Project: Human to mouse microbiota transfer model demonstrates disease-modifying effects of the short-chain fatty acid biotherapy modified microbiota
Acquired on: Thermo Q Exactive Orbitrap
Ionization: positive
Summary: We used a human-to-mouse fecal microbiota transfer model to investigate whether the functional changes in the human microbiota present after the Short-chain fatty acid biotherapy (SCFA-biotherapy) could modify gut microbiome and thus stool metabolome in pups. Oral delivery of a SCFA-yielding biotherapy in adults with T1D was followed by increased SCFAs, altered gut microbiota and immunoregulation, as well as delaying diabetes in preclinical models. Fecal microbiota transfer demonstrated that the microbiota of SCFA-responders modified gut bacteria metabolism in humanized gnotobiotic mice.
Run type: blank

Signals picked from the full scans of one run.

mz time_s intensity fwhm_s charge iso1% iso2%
179.1291 276 1.4e5 16 - - -
89.0711 276 1.3e5 18 - - -
197.1180 276 1.2e5 4 - - -
207.1391 277 4.2e5 28 - - -
248.1862 277 3.1e5 7 - - -
246.1702 277 2.7e5 14 - - -
266.1840 277 2.7e5 8 - - -
201.1127 277 2.2e5 18 - - -
219.1132 277 1.9e5 38 - - -
128.1072 277 1.8e5 44 - - -
145.0974 277 1.6e5 44 - - -
199.0972 277 1.6e5 10 - - -
198.1130 277 1.5e5 10 - - -
181.1634 277 1.5e5 18 - - -
238.1436 277 1.4e5 9 - - -
232.1909 277 1.4e5 6 - - -
347.3153 277 1.3e5 4 - - -
211.1443 277 1.2e5 6 - - -
270.1930 277 1.1e5 7 - - -
644.4601 278 3.4e5 4 - - -
251.1495 278 3.1e5 5 - - -
171.1019 278 2.4e5 18 - - -
141.0914 278 2.4e5 10 - - -
125.0963 278 2.0e5 29 - - -
170.1542 278 2.0e5 7 - - -
240.1234 278 1.8e5 4 - - -
209.1393 278 1.7e5 32 - - -
107.0857 278 1.6e5 25 - - -
153.1024 278 1.5e5 26 - - -
137.0964 278 1.1e5 8 - - -
314.1812 279 3.7e5 6 - - -
196.1266 279 3.7e5 9 - - -
184.1338 279 3.5e5 7 - - -
371.2657 279 3.4e5 6 - - -
621.3852 279 3.1e5 5 - - -
202.1443 279 2.5e5 7 - - -
121.1014 279 2.5e5 48 - - -
153.0914 279 2.5e5 31 - - -
177.1127 279 2.3e5 16 - - -
222.1128 279 2.0e5 12 - - -
